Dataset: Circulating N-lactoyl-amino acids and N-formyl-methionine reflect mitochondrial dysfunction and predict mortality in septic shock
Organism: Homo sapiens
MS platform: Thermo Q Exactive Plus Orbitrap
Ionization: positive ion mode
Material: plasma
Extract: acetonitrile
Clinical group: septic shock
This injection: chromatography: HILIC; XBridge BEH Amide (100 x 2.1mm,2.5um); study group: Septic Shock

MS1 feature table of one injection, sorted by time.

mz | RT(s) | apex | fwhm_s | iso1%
114.066 | 789 | 1.4e5 | 9 | -
127.075 | 794 | 3.6e4 | 9 | -
209.073 | 795 | 3.9e4 | 110 | -
103.050 | 802 | 5.3e4 | 161 | -
127.039 | 803 | 3.8e4 | 98 | -
119.086 | 805 | 1.8e5 | 133 | 10
114.066 | 805 | 1.6e5 | 17 | -
127.075 | 805 | 4.2e4 | 11 | -
122.081 | 806 | 8.3e5 | 22 | -
215.016 | 806 | 2.8e5 | 145 | -
214.090 | 806 | 2.5e5 | 99 | -
176.961 | 806 | 1.7e5 | 117 | -
198.943 | 806 | 1.6e5 | 108 | -
180.087 | 806 | 8.2e4 | 121 | -
210.988 | 806 | 5.0e4 | 78 | -
135.080 | 807 | 1.9e5 | 133 | -
124.039 | 807 | 1.2e5 | 335 | 8
276.921 | 807 | 5.2e4 | 193 | -
210.061 | 807 | 4.4e4 | 79 | -
81.070 | 808 | 4.8e4 | 108 | -
115.075 | 812 | 3.7e4 | 95 | -
288.196 | 812 | 3.4e4 | 117 | -
108.044 | 814 | 6.9e4 | 185 | -
137.133 | 814 | 4.3e4 | 107 | -
100.051 | 814 | 4.0e4 | 96 | -
188.092 | 814 | 3.8e4 | 261 | -
145.050 | 814 | 3.8e4 | 92 | -
230.990 | 814 | 3.6e4 | 50 | -
118.050 | 815 | 8.0e4 | 117 | -
85.028 | 815 | 5.0e4 | 99 | -
99.044 | 818 | 4.6e4 | 95 | -
122.081 | 820 | 8.9e5 | 11 | -
88.076 | 820 | 7.5e5 | 37 | -
347.017 | 820 | 1.6e5 | 119 | -
131.118 | 820 | 1.0e5 | 204 | -
100.039 | 820 | 1.0e5 | 219 | -
136.076 | 820 | 8.7e4 | 189 | -
195.088 | 820 | 8.1e4 | 168 | -
368.999 | 820 | 7.0e4 | 136 | -
113.060 | 820 | 4.6e4 | 96 | -
185.092 | 820 | 3.8e4 | 305 | -
239.106 | 820 | 3.6e4 | 98 | -
132.075 | 820 | 3.4e4 | 104 | -
141.091 | 820 | 3.4e4 | 120 | -
114.066 | 822 | 1.5e5 | 33 | -
106.068 | 822 | 5.0e4 | 135 | -
127.075 | 822 | 4.5e4 | 21 | -
501.198 | 829 | 4.4e4 | 109 | -
98.975 | 829 | 3.2e4 | 69 | -
96.995 | 829 | 2.9e4 | 71 | -
208.991 | 835 | 7.9e5 | 78 | -
155.974 | 835 | 2.4e5 | 39 | -
161.024 | 835 | 2.0e5 | 65 | -
126.055 | 835 | 1.1e5 | 181 | -
199.009 | 835 | 8.4e4 | 87 | -
173.985 | 835 | 8.3e4 | 34 | -
240.000 | 835 | 7.5e4 | 82 | -
197.001 | 835 | 7.1e4 | 39 | -
168.998 | 835 | 5.8e4 | 58 | -
139.050 | 835 | 4.5e4 | 362 | -
127.075 | 835 | 4.1e4 | 26 | -
190.107 | 835 | 3.4e4 | 214 | -
263.056 | 836 | 1.2e5 | 137 | -
274.932 | 836 | 9.9e4 | 76 | -
132.066 | 836 | 8.3e4 | 153 | -
224.965 | 836 | 7.5e4 | 73 | -
290.906 | 836 | 7.4e4 | 62 | -
240.998 | 836 | 6.2e4 | 75 | -
79.021 | 836 | 4.7e4 | 128 | -
128.045 | 836 | 3.7e4 | 161 | -
88.058 | 837 | 2.0e5 | 123 | -
88.039 | 837 | 6.9e4 | 107 | -
76.039 | 837 | 4.7e4 | 88 | -
170.081 | 839 | 3.3e4 | 159 | -
209.990 | 843 | 7.2e4 | 82 | -
174.972 | 843 | 7.1e4 | 72 | -
286.968 | 843 | 4.4e4 | 95 | -
316.979 | 843 | 4.2e4 | 84 | -
138.055 | 843 | 3.6e4 | 207 | -
143.070 | 843 | 3.3e4 | 92 | -
239.001 | 844 | 9.1e5 | 86 | -
84.044 | 844 | 5.3e5 | 190 | 6
104.071 | 844 | 3.0e5 | 420 | -
254.975 | 844 | 2.2e5 | 83 | -
318.939 | 844 | 1.5e5 | 59 | -
313.983 | 844 | 1.3e5 | 61 | -
90.055 | 844 | 1.1e5 | 162 | -
430.161 | 844 | 9.5e4 | 151 | -
122.060 | 844 | 9.2e4 | 98 | -
101.060 | 844 | 4.6e4 | 95 | -
97.065 | 844 | 4.3e4 | 109 | -
247.040 | 844 | 3.5e4 | 86 | -
245.024 | 844 | 3.3e4 | 80 | -
256.973 | 844 | 3.3e4 | 63 | -
317.172 | 845 | 4.9e4 | 11 | -
250.988 | 845 | 4.5e4 | 38 | -
167.037 | 845 | 4.3e4 | 70 | -
112.039 | 845 | 3.1e4 | 150 | -
295.190 | 848 | 8.8e4 | 7 | -
312.987 | 848 | 3.3e4 | 47 | -
333.146 | 848 | 3.1e4 | 9 | -
231.066 | 851 | 2.0e5 | 90 | -
189.058 | 851 | 1.4e5 | 63 | 9
191.073 | 851 | 1.3e5 | 66 | -
165.021 | 851 | 7.8e4 | 57 | -
152.071 | 851 | 5.1e4 | 398 | -
317.942 | 851 | 4.0e4 | 53 | -
194.118 | 852 | 3.2e5 | 13 | 11
229.050 | 852 | 2.9e5 | 47 | 6
134.118 | 852 | 1.0e5 | 24 | -
259.061 | 852 | 6.6e4 | 72 | -
334.137 | 852 | 4.9e4 | 85 | -
120.011 | 852 | 4.7e4 | 100 | -
271.227 | 852 | 4.4e4 | 7 | -
155.070 | 853 | 7.1e4 | 84 | -
299.258 | 853 | 5.6e4 | 8 | -
261.076 | 853 | 5.2e4 | 134 | -
172.133 | 855 | 1.1e5 | 9 | -
217.107 | 855 | 9.7e4 | 13 | -
185.081 | 855 | 7.5e4 | 12 | -
172.097 | 855 | 7.3e4 | 84 | -
288.004 | 855 | 6.9e4 | 33 | -
109.101 | 855 | 6.0e4 | 13 | -
95.086 | 855 | 4.8e4 | 127 | -
241.070 | 855 | 4.7e4 | 12 | -
192.088 | 855 | 4.0e4 | 18 | -
223.045 | 855 | 4.0e4 | 104 | -
197.989 | 855 | 3.9e4 | 30 | -
339.264 | 856 | 1.7e5 | 8 | 21
122.071 | 856 | 1.6e5 | 13 | -
316.188 | 856 | 1.1e5 | 8 | -
136.062 | 856 | 1.0e5 | 518 | -
200.165 | 856 | 6.7e4 | 8 | -
108.056 | 856 | 6.4e4 | 17 | -
263.038 | 856 | 5.3e4 | 117 | -
223.064 | 856 | 5.1e4 | 11 | -
220.133 | 856 | 4.8e4 | 9 | -
155.107 | 856 | 4.8e4 | 14 | -
186.149 | 856 | 4.6e4 | 9 | -
309.986 | 856 | 3.0e4 | 34 | -
327.008 | 857 | 1.1e5 | 9 | -
329.005 | 857 | 9.6e4 | 9 | -
135.067 | 857 | 4.1e4 | 20 | -
332.162 | 857 | 3.3e4 | 7 | -
331.002 | 857 | 3.2e4 | 9 | -
159.067 | 857 | 3.0e4 | 12 | -
120.056 | 858 | 2.0e5 | 17 | -
214.180 | 858 | 7.5e4 | 8 | -
173.082 | 858 | 4.7e4 | 12 | -
294.206 | 858 | 4.1e4 | 8 | -
98.984 | 858 | 3.5e4 | 12 | -
149.023 | 860 | 4.1e5 | 13 | 10
228.196 | 860 | 2.2e5 | 9 | 13
279.159 | 860 | 1.8e5 | 10 | 15
91.054 | 860 | 1.8e5 | 17 | -
415.211 | 860 | 1.0e5 | 9 | 25
128.107 | 860 | 9.8e4 | 248 | -
288.253 | 860 | 9.1e4 | 10 | -
137.071 | 860 | 8.1e4 | 20 | -
174.078 | 860 | 7.8e4 | 13 | -
432.238 | 860 | 7.1e4 | 8 | 29
143.118 | 860 | 6.3e4 | 13 | -
399.251 | 860 | 6.0e4 | 7 | -
358.201 | 860 | 5.5e4 | 9 | -
149.082 | 860 | 5.5e4 | 16 | -
199.169 | 860 | 5.4e4 | 28 | -
158.154 | 860 | 5.3e4 | 10 | -
258.243 | 860 | 5.1e4 | 10 | -
163.075 | 860 | 4.8e4 | 8 | -
473.265 | 860 | 4.7e4 | 9 | -
297.022 | 860 | 4.2e4 | 104 | -
148.087 | 860 | 3.8e4 | 20 | -
163.098 | 860 | 3.2e4 | 17 | -
460.269 | 860 | 3.2e4 | 9 | -
290.269 | 861 | 5.2e5 | 9 | 17
313.143 | 861 | 3.5e5 | 14 | 19
205.086 | 861 | 1.1e5 | 12 | -
262.238 | 861 | 8.8e4 | 9 | -
228.232 | 861 | 4.7e4 | 17 | -
179.118 | 861 | 3.5e4 | 12 | -
134.071 | 864 | 9.7e4 | 17 | -
256.263 | 864 | 7.8e4 | 9 | -
282.279 | 864 | 6.2e4 | 9 | -
318.300 | 864 | 5.4e4 | 9 | -
188.176 | 865 | 5.3e4 | 42 | -
758.569 | 865 | 4.4e4 | 9 | 50
217.083 | 865 | 3.9e4 | 14 | -
782.569 | 865 | 3.8e4 | 9 | -
198.185 | 865 | 3.4e4 | 16 | -
125.107 | 866 | 1.0e5 | 9 | -
142.123 | 868 | 1.0e5 | 21 | -
278.903 | 868 | 5.1e4 | 101 | -
122.096 | 869 | 6.7e5 | 8 | 9
281.048 | 869 | 1.5e5 | 95 | -
258.279 | 869 | 9.2e4 | 11 | -
156.138 | 869 | 4.4e4 | 17 | -
172.170 | 869 | 4.2e4 | 8 | -
353.027 | 870 | 7.4e4 | 35 | -
331.045 | 872 | 1.8e5 | 46 | 13
274.274 | 873 | 7.6e4 | 8 | -
246.243 | 874 | 1.7e5 | 8 | -
339.038 | 877 | 1.1e5 | 43 | 13
218.211 | 877 | 4.7e4 | 7 | -
317.056 | 878 | 2.8e5 | 54 | -
139.123 | 878 | 7.5e4 | 11 | -
111.092 | 878 | 6.1e4 | 43 | -
382.200 | 878 | 5.8e4 | 96 | -
409.200 | 878 | 4.4e4 | 47 | -
361.020 | 878 | 4.2e4 | 35 | -
304.899 | 878 | 4.2e4 | 68 | -
218.936 | 878 | 3.7e4 | 138 | -
302.940 | 878 | 3.4e4 | 70 | -
242.973 | 878 | 3.1e4 | 56 | -
338.163 | 879 | 4.8e4 | 50 | -
216.099 | 879 | 4.0e4 | 11 | -
311.163 | 879 | 3.2e4 | 54 | -
337.049 | 881 | 4.4e4 | 35 | -
304.300 | 882 | 1.8e5 | 9 | 23
348.326 | 882 | 1.0e5 | 8 | 23
346.310 | 882 | 9.7e4 | 8 | -
224.095 | 882 | 8.8e4 | 53 | -
219.174 | 882 | 4.5e4 | 8 | -
332.331 | 882 | 4.5e4 | 13 | -
396.916 | 883 | 8.8e4 | 49 | -
242.284 | 883 | 3.6e4 | 5 | -
230.248 | 885 | 3.4e5 | 8 | 14
270.279 | 885 | 4.5e4 | 7 | -
355.011 | 886 | 3.3e4 | 64 | -
315.067 | 887 | 8.9e4 | 35 | 18
275.094 | 887 | 6.0e4 | 79 | -
272.295 | 887 | 3.4e4 | 8 | -
202.217 | 889 | 1.2e5 | 7 | -
324.147 | 889 | 3.5e4 | 79 | -
318.059 | 889 | 3.3e4 | 47 | -
174.185 | 889 | 3.2e4 | 12 | -
391.960 | 890 | 8.2e4 | 38 | 25
266.106 | 890 | 7.0e4 | 85 | -
408.180 | 890 | 6.1e4 | 55 | -
360.985 | 890 | 5.8e4 | 62 | 22
310.132 | 890 | 4.8e4 | 80 | -
278.106 | 890 | 4.3e4 | 64 | -
302.982 | 890 | 3.9e4 | 50 | -
290.105 | 890 | 3.9e4 | 53 | -
194.102 | 890 | 3.3e4 | 151 | -
280.121 | 890 | 3.1e4 | 83 | -
190.957 | 890 | 3.0e4 | 50 | -
342.975 | 890 | 2.9e4 | 30 | -
359.124 | 891 | 2.3e5 | 62 | 15
337.142 | 891 | 2.0e5 | 117 | 15
386.124 | 891 | 9.8e4 | 62 | 15
289.071 | 891 | 9.4e4 | 62 | -
364.142 | 891 | 6.9e4 | 80 | 16
288.087 | 891 | 6.8e4 | 51 | -
375.098 | 891 | 4.6e4 | 70 | -
346.131 | 891 | 4.4e4 | 54 | -
457.161 | 891 | 3.7e4 | 76 | -
226.107 | 891 | 3.7e4 | 68 | -
329.030 | 891 | 3.3e4 | 46 | -
205.170 | 891 | 3.0e4 | 12 | -
243.134 | 893 | 7.9e4 | 85 | -
330.098 | 893 | 5.4e4 | 118 | -
400.887 | 894 | 5.5e4 | 70 | -
312.155 | 894 | 4.4e4 | 59 | -
188.958 | 894 | 2.9e4 | 50 | -
191.154 | 895 | 1.3e5 | 16 | -
165.139 | 896 | 6.3e4 | 12 | -
120.081 | 902 | 2.5e5 | 12 | 8
177.139 | 902 | 1.8e5 | 9 | 12
185.165 | 902 | 3.9e4 | 8 | -
518.900 | 902 | 3.8e4 | 46 | 36
382.877 | 902 | 3.6e4 | 60 | -
74.096 | 903 | 4.4e5 | 520 | -
137.107 | 903 | 2.3e5 | 12 | 10
338.884 | 903 | 3.1e4 | 63 | -
322.910 | 904 | 7.3e4 | 68 | -
346.946 | 904 | 3.4e4 | 61 | -
144.982 | 906 | 1.9e5 | 76 | -
136.112 | 908 | 3.8e4 | 8 | -
513.945 | 914 | 4.2e4 | 42 | 29
146.980 | 915 | 7.8e4 | 53 | -
700.627 | 915 | 7.2e4 | 21 | 48
415.211 | 919 | 3.0e4 | 28 | 31
780.553 | 926 | 7.3e4 | 13 | -
138.102 | 928 | 8.2e5 | 4 | -
109.076 | 928 | 8.0e5 | 4 | -
115.086 | 928 | 7.7e5 | 4 | -
124.076 | 928 | 7.3e5 | 4 | -
89.071 | 928 | 5.5e5 | 5 | -
99.068 | 928 | 4.5e5 | 5 | -
